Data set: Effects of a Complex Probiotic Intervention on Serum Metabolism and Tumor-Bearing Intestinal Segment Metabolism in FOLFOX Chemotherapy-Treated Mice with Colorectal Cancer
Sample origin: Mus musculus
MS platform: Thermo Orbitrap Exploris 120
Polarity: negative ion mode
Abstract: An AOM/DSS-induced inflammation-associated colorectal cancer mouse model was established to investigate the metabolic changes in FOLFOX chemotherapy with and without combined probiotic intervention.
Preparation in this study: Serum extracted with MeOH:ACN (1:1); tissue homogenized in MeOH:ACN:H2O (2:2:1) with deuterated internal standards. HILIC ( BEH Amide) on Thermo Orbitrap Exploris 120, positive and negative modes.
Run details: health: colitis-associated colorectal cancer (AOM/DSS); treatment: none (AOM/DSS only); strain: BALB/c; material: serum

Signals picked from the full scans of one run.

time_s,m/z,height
5,255.960,2.2e4
5,364.842,2.0e4
5,370.839,2.0e4
6,129.019,3.9e4
8,358.945,2.7e4
8,94.984,2.6e4
8,789.730,2.1e4
8,275.201,1.9e4
9,255.905,2.2e4
9,408.824,2.1e4
9,216.994,2.1e4
12,248.972,2.3e5
13,204.980,1.7e6
13,563.279,1.7e6
14,367.048,1.5e6
14,353.213,1.0e6
14,495.312,1.2e6
14,249.149,8.2e5
15,218.996,1.5e6
16,497.328,1.7e6
16,73.029,1.3e6
16,116.928,1.7e6
16,257.138,1.5e6
18,568.537,1.8e6
18,804.585,1.4e6
19,157.123,1.7e6
20,1014.802,1.4e6
20,1091.839,1.3e6
20,364.209,1.2e6
20,1069.855,1.0e6
21,431.300,1.6e6
22,1114.835,1.5e6
22,279.200,1.5e6
22,352.222,1.4e6
22,417.267,7.8e5
22,649.447,1.7e6
22,70.312,1.2e6
23,599.442,1.2e6
24,573.427,1.6e6
24,148.040,1.8e6
25,98.171,1.5e6
25,898.541,1.3e6
25,899.527,1.0e6
25,283.227,1.0e6
25,99.008,9.3e5
25,501.393,8.9e5
25,869.515,8.3e5
25,211.133,7.4e5
25,255.195,6.6e5
25,159.064,4.4e5
25,822.528,3.9e5
26,265.143,1.8e6
26,311.222,8.0e5
26,146.965,5.3e5
26,869.674,1.3e6
26,263.164,9.3e5
26,167.107,7.4e5
26,477.393,5.3e5
26,360.147,4.1e5
26,504.412,2.3e5
27,555.439,1.4e6
27,443.173,1.3e6
27,971.657,1.0e6
27,183.102,9.0e5
27,799.570,8.3e5
27,188.951,6.3e5
27,475.377,5.8e5
27,763.557,5.2e5
27,215.001,3.5e5
27,216.077,3.5e5
27,865.640,3.0e5
27,235.973,2.6e5
28,871.688,1.7e6
28,781.483,1.3e6
28,177.091,1.2e6
28,331.190,1.1e6
28,641.393,4.2e5
28,165.894,2.8e5
28,836.477,1.8e6
28,273.974,1.6e6
28,725.555,1.5e6
28,160.842,1.5e6
28,184.822,1.2e6
28,180.826,1.1e6
28,180.841,1.0e6
28,959.608,9.9e5
28,198.798,8.8e5
28,862.479,8.3e5
28,284.960,7.8e5
28,162.840,7.4e5
28,357.154,7.2e5
28,140.919,7.0e5
28,233.931,7.0e5
28,286.958,6.9e5
28,379.057,6.6e5
28,158.844,6.4e5
28,751.575,6.0e5
28,637.383,4.5e5
28,200.796,4.5e5
28,196.800,4.2e5
28,429.299,4.1e5
28,267.945,3.9e5
28,240.006,3.6e5
28,141.091,3.3e5
28,177.869,3.2e5
28,843.658,2.9e5
28,887.549,2.5e5
29,271.976,1.8e6
29,215.164,1.2e6
29,840.493,1.2e6
29,890.507,1.1e6
29,178.843,1.0e6
29,449.149,9.8e5
29,987.639,9.1e5
29,101.060,8.3e5
29,888.508,8.2e5
29,697.523,7.3e5
29,174.055,7.3e5
29,868.523,6.3e5
29,860.478,5.8e5
29,284.053,5.7e5
29,711.538,5.7e5
29,529.424,5.1e5
29,241.966,5.1e5
29,224.032,5.0e5
29,243.964,5.0e5
29,1011.638,4.5e5
29,900.632,4.5e5
29,983.608,4.4e5
29,695.508,4.0e5
29,765.506,3.9e5
29,375.603,3.4e5
29,235.929,2.9e5
29,181.086,2.9e5
29,153.019,2.8e5
29,1007.608,2.0e5
29,968.416,1.9e5
30,258.963,1.6e6
30,455.315,5.7e5
30,886.479,5.3e5
30,445.140,4.6e5
30,169.849,4.0e5
30,403.187,3.7e5
30,197.042,2.9e5
30,256.965,1.6e6
30,412.983,8.8e5
30,125.035,8.2e5
30,172.957,5.3e5
30,363.216,4.8e5
30,884.479,4.0e5
30,527.409,2.4e5
30,451.378,1.8e5
31,819.551,1.1e6
31,820.556,1.1e6
31,189.003,1.1e6
31,217.002,1.1e6
31,207.050,8.2e5
31,846.576,7.1e5
31,473.362,6.4e5
31,496.272,6.1e5
31,156.990,6.0e5
31,792.575,5.5e5
31,151.947,4.3e5
31,76.970,3.7e5
31,794.546,3.5e5
31,222.764,3.4e5
31,926.606,3.0e5
31,161.008,2.9e5
31,228.953,2.9e5
31,224.762,2.7e5
32,847.578,1.3e6
32,315.253,1.3e6
32,769.543,5.5e5
32,531.298,4.5e5
32,573.450,3.9e5
32,449.362,3.3e5
32,789.609,3.2e5
32,201.025,3.1e5
32,759.563,2.9e5
32,146.965,2.3e5
32,197.117,2.0e5
32,874.603,6.2e5
32,295.154,6.2e5
32,934.691,5.3e5
32,227.164,3.9e5
32,591.461,3.5e5
32,227.128,3.3e5
32,80.965,3.0e5
32,233.154,2.2e5
33,880.643,1.7e6
33,187.133,1.3e6
33,164.035,1.0e6
33,147.029,9.1e5
33,151.051,8.7e5
33,180.033,7.1e5
33,154.947,5.5e5
33,255.046,5.0e5
33,914.584,4.7e5
33,974.597,4.2e5
33,419.227,3.9e5
33,365.180,3.1e5
33,228.027,2.9e5
33,391.284,2.0e5
34,895.577,1.4e6
34,93.397,1.0e6
34,99.290,9.7e5
34,327.107,7.0e5
34,431.190,6.7e5
34,293.086,6.4e5
34,855.628,5.7e5
34,986.627,5.2e5
34,945.611,4.5e5
34,511.252,2.9e5
34,867.551,1.8e6
34,770.510,1.4e6
34,764.557,1.4e6
34,834.634,1.3e6
34,86.172,1.3e6
34,788.557,1.3e6
34,956.618,1.2e6
34,523.253,1.2e6
34,96.288,1.1e6
34,862.555,9.3e5
34,967.596,7.1e5
34,982.638,6.7e5
34,89.175,6.5e5
34,96.399,5.9e5
34,267.071,5.7e5
34,798.541,5.4e5
34,579.495,5.4e5
34,239.128,4.6e5
34,461.237,3.6e5
34,421.330,1.9e5
34,91.055,1.7e5
35,83.394,1.8e6
35,83.057,1.4e6
35,577.481,1.3e6
35,83.505,8.6e5
35,86.508,7.1e5
35,943.597,7.0e5
35,791.577,6.8e5
35,89.399,6.1e5
35,857.607,5.3e5
35,201.112,5.0e5
35,85.836,4.9e5
35,969.612,4.8e5
35,194.048,4.7e5
35,86.620,3.6e5
35,294.178,3.5e5
35,307.102,3.4e5
36,838.556,1.8e6
36,930.603,1.3e6
36,575.466,1.3e6
36,157.007,1.3e6
36,926.569,1.2e6
36,86.284,1.2e6
36,744.494,1.1e6
36,83.170,9.3e5
36,80.391,8.5e5
36,93.733,7.5e5
36,86.732,7.1e5
36,939.567,6.2e5
36,86.396,5.5e5
36,83.281,4.8e5
36,145.086,3.8e5
36,959.642,3.6e5
36,83.729,3.6e5
36,94.068,3.4e5
36,336.147,3.1e5
36,563.429,2.7e5
36,93.621,1.4e6
36,734.509,1.4e6
36,301.103,1.3e6
36,708.494,1.2e6
36,519.403,9.8e5
36,766.570,8.6e5
36,718.478,8.1e5
36,786.504,8.0e5
36,83.618,7.9e5
36,849.587,7.1e5
36,254.175,5.8e5
36,535.398,4.5e5
36,551.465,4.5e5
36,549.450,3.5e5
36,173.117,3.1e5
36,92.288,2.8e5
36,97.040,2.1e5
37,339.107,1.3e6
37,91.066,1.3e6
38,240.159,1.2e6
38,343.102,7.7e5
38,145.050,6.2e5
38,944.584,6.0e5
38,204.145,3.4e5
38,501.299,1.6e6
38,252.159,1.5e6
38,876.554,1.3e6
38,904.587,1.2e6
38,958.636,1.2e6
38,696.493,1.2e6
38,142.060,1.2e6
38,710.509,1.2e6
38,684.494,9.9e5
38,902.570,9.3e5
38,799.557,9.1e5
38,161.998,8.8e5
38,694.479,7.5e5
38,77.612,7.4e5
38,85.171,6.6e5
38,80.727,5.8e5
38,80.503,5.1e5
38,932.617,4.3e5
38,238.064,3.5e5
38,760.485,3.0e5
38,496.245,2.2e5
39,920.581,1.7e6
39,266.138,1.4e6
39,507.221,1.4e6
39,331.190,1.3e6
39,285.206,1.3e6
39,860.563,1.3e6
39,82.504,1.2e6
39,784.618,1.2e6
39,228.159,1.2e6
39,686.510,1.0e6
39,672.495,1.0e6
39,791.564,9.7e5
39,283.190,9.3e5
39,892.553,8.7e5
39,166.050,8.5e5
39,389.268,7.7e5
39,80.951,7.7e5
39,795.544,7.6e5
39,894.566,7.0e5
39,512.267,7.0e5
39,79.390,6.8e5
39,880.585,6.7e5
39,674.509,6.5e5
39,359.185,6.4e5
39,918.568,6.3e5
39,199.133,5.7e5
39,77.836,5.6e5
39,161.045,5.5e5
39,823.563,5.4e5
39,537.413,4.8e5
39,771.570,4.6e5
39,335.221,4.5e5
39,146.045,4.5e5
39,86.024,4.3e5
39,547.435,4.1e5
39,283.254,4.0e5
39,277.216,4.0e5
39,72.017,4.0e5
39,269.247,3.7e5
39,105.019,3.6e5
39,946.562,3.5e5
39,309.278,3.4e5
39,127.948,3.2e5
39,183.102,3.2e5
39,523.435,3.2e5
39,88.175,3.2e5
39,224.128,3.0e5
39,145.014,2.8e5
39,147.044,2.5e5
39,179.055,2.5e5
39,297.242,2.1e5
39,463.341,1.9e6
39,349.149,1.6e6
39,287.221,1.0e6
39,201.149,9.3e5
39,147.011,8.9e5
39,329.232,7.5e5
39,175.024,7.3e5
39,521.419,6.4e5
39,457.330,6.1e5
39,107.050,5.4e5
39,859.531,5.0e5
39,505.278,4.7e5
39,517.387,4.2e5
39,269.174,4.1e5
39,214.144,3.8e5
39,593.476,3.5e5
39,491.372,3.5e5
39,959.596,3.4e5
39,98.024,3.1e5
39,299.221,2.5e5
40,119.034,1.8e6
40,299.076,1.7e6
40,509.238,1.4e6
40,994.618,1.2e6
40,349.237,1.1e6
40,511.253,1.1e6
40,163.039,9.3e5
40,101.060,6.3e5
40,157.086,6.1e5
40,910.596,5.9e5
40,481.278,5.6e5
40,970.613,5.4e5
40,855.499,5.1e5
40,888.593,5.0e5
